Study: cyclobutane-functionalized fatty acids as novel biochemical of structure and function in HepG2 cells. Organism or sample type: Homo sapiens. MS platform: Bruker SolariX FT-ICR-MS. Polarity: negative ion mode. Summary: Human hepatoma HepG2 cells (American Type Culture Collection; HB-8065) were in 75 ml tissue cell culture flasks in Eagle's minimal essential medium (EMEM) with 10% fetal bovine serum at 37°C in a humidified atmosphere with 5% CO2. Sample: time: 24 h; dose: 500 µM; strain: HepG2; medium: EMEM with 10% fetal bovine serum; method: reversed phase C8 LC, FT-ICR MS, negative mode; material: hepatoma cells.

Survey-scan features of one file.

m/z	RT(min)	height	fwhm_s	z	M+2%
663.506	25.41	1.7e5	22	-	-
916.572	25.43	3.3e5	15	1	-
776.502	25.43	1.7e5	22	-	-
786.490	25.43	1.5e5	11	-	-
854.557	25.43	1.4e5	46	-	-
836.522	25.44	1.2e6	18	1	15
748.551	25.44	1.0e6	154	-	-
1446.986	25.44	2.5e5	15	-	-
1403.942	25.44	2.4e5	7	1	-
714.457	25.44	2.2e5	4	-	-
229.505	25.44	1.8e5	13	3	-
786.528	25.44	1.4e5	15	-	-
689.480	25.46	1.2e6	13	1	-
688.491	25.46	2.6e5	15	-	-
688.463	25.46	2.4e5	6	1	-
782.475	25.46	1.7e5	13	-	-
1475.956	25.46	1.5e5	12	1	-
889.555	25.47	3.9e6	14	1	19
786.509	25.47	1.8e6	23	1	-
296.540	25.47	2.2e5	14	3	-
1501.964	25.47	1.8e5	20	1	77
726.491	25.49	4.1e5	13	1	-
1552.980	25.49	1.8e5	25	-	-
714.491	25.50	1.4e7	14	1	11
238.178	25.50	8.4e5	12	3	-
1429.951	25.50	5.0e5	10	1	47
775.530	25.50	3.6e5	9	-	-
1277.757	25.50	2.6e5	9	1	-
357.261	25.50	2.1e5	13	-	-
713.497	25.50	1.8e5	16	-	-
1417.011	25.50	1.6e5	17	-	-
788.514	25.52	2.4e5	20	-	-
1447.990	25.52	1.6e5	16	-	-
1445.982	25.53	3.2e5	20	-	-
687.482	25.53	2.5e5	13	-	-
878.566	25.53	2.1e5	47	-	-
1605.006	25.53	1.9e5	10	1	-
246.850	25.55	7.0e5	6	-	-
1024.625	25.55	1.8e5	11	1	-
1529.993	25.55	1.7e5	8	-	-
